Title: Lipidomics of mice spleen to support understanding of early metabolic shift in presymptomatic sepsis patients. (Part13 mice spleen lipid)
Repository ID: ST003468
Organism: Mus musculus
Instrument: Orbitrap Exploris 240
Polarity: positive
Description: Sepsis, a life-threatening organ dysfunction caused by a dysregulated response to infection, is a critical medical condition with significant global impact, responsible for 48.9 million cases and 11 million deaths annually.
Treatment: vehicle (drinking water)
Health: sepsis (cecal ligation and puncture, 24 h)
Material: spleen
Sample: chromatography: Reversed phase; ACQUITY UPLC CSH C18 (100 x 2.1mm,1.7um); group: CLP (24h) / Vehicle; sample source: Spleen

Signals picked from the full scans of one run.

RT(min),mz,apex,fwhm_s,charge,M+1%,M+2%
13.50,1156.185,2.5e5,3,-,-,-
13.50,580.567,2.5e5,3,-,-,-
13.50,1113.226,2.5e5,4,-,-,-
13.50,1155.183,2.0e5,3,-,-,-
13.51,850.669,1.5e6,6,1,56,19
13.51,300.145,3.9e5,22,-,-,-
13.51,940.535,3.4e5,3,-,-,-
13.51,817.040,3.1e5,3,-,-,-
13.51,833.620,2.9e5,3,-,-,-
13.51,1125.032,2.7e5,5,-,-,-
13.51,1148.251,2.6e5,5,-,-,-
13.52,824.653,1.9e6,6,1,53,-
13.52,782.607,1.6e6,5,1,45,10
13.52,548.504,1.6e6,5,1,39,-
13.52,1159.858,3.4e5,5,-,-,-
13.52,950.204,3.0e5,5,-,-,-
13.52,1286.272,2.6e5,6,-,-,-
13.52,1284.275,2.4e5,4,-,-,-
13.52,959.882,2.4e5,5,3,104,-
13.52,475.414,2.1e5,3,-,-,-
13.52,590.551,2.1e5,3,-,-,-
13.52,950.374,1.8e5,4,-,-,-
13.53,862.287,1.2e6,4,1,83,74
13.53,569.433,6.1e5,5,-,-,-
13.53,998.291,5.7e5,5,-,-,-
13.53,1000.291,5.4e5,4,1,59,34
13.53,930.224,5.0e5,3,-,-,-
13.53,965.784,1.9e5,6,-,-,-
13.53,1342.334,1.9e5,3,-,-,-
13.55,980.333,1.7e6,4,1,87,81
13.55,817.192,1.3e6,3,1,79,71
13.55,662.572,1.0e6,4,1,42,-
13.55,945.199,8.9e5,3,1,83,76
13.55,667.527,8.3e5,4,1,47,-
13.55,691.529,7.6e5,3,1,48,-
13.55,931.221,5.2e5,3,-,-,-
13.55,929.221,5.0e5,4,-,-,-
13.55,576.535,2.9e5,3,-,-,-
13.55,1448.159,2.8e5,5,1,85,-
13.55,228.105,2.6e5,12,-,-,-
13.55,1239.263,1.8e5,6,-,-,-
13.56,730.575,2.0e6,5,1,58,15
13.56,686.572,9.5e5,3,1,42,-
13.56,752.560,4.7e5,7,-,-,-
13.56,683.501,4.3e5,3,-,-,-
13.56,1389.191,3.6e5,3,-,-,-
13.56,1285.274,3.1e5,6,-,-,-
13.56,818.648,2.8e5,3,-,-,-
13.56,951.289,2.7e5,4,-,-,-
13.56,388.254,2.3e5,12,-,-,-
13.57,1058.255,1.2e6,3,1,80,87
13.57,908.281,9.8e5,3,1,88,79
13.57,709.515,9.3e5,23,-,-,-
13.57,707.499,5.0e5,4,-,-,-
13.57,770.650,3.9e5,3,-,-,-
13.57,640.588,2.3e5,10,-,-,-
13.58,1005.167,1.9e6,4,-,-,-
13.58,1008.354,1.8e6,3,1,95,65
13.58,1007.343,1.2e6,3,-,-,-
13.58,1164.284,8.5e5,2,-,-,-
13.58,990.242,8.0e5,2,-,-,-
13.58,686.440,6.7e5,20,-,-,-
13.58,889.232,5.6e5,3,-,-,-
13.58,537.536,4.6e5,9,-,-,-
13.58,1084.345,3.3e5,6,-,-,-
13.58,610.184,3.2e5,12,-,-,-
13.58,274.274,2.1e5,10,-,-,-
13.58,242.121,2.0e5,8,-,-,-
13.59,1038.320,1.9e6,3,1,99,-
13.59,890.234,6.0e5,6,-,-,-
13.60,806.605,1.8e6,4,1,44,-
13.60,876.683,1.7e6,4,1,71,-
13.60,903.654,1.2e6,5,1,61,-
13.60,826.666,8.5e5,7,-,-,-
13.61,359.028,1.7e6,5,-,-,-
13.61,824.614,1.6e6,4,-,-,-
13.61,1133.294,1.3e6,3,-,-,-
13.61,972.733,1.0e6,5,-,-,-
13.61,815.641,8.5e5,5,-,-,-
13.61,429.088,6.1e5,4,-,-,-
13.61,224.128,4.8e5,30,-,-,-
13.62,355.070,1.8e6,3,-,-,-
13.62,299.062,1.6e6,4,-,-,-
13.62,1173.340,1.4e6,4,-,-,-
13.62,268.978,1.3e6,4,-,-,-
13.62,285.010,1.3e6,3,-,-,-
13.62,800.653,1.1e6,5,-,-,-
13.62,1372.359,9.3e5,3,-,-,-
13.62,286.836,7.9e5,3,-,-,-
13.62,286.586,7.9e5,3,-,-,-
13.62,287.086,7.6e5,4,-,-,-
13.62,737.505,6.9e5,5,-,-,-
13.62,610.625,6.5e5,6,-,-,-
13.62,286.577,5.2e5,3,-,-,-
13.63,1251.283,2.1e6,12,1,74,61
13.63,825.620,1.9e6,4,1,37,-
13.63,1194.221,1.6e6,27,1,113,-
13.63,1111.286,1.4e6,3,1,92,-
13.63,838.629,9.3e5,2,-,-,-
13.63,225.043,8.9e5,5,-,-,-
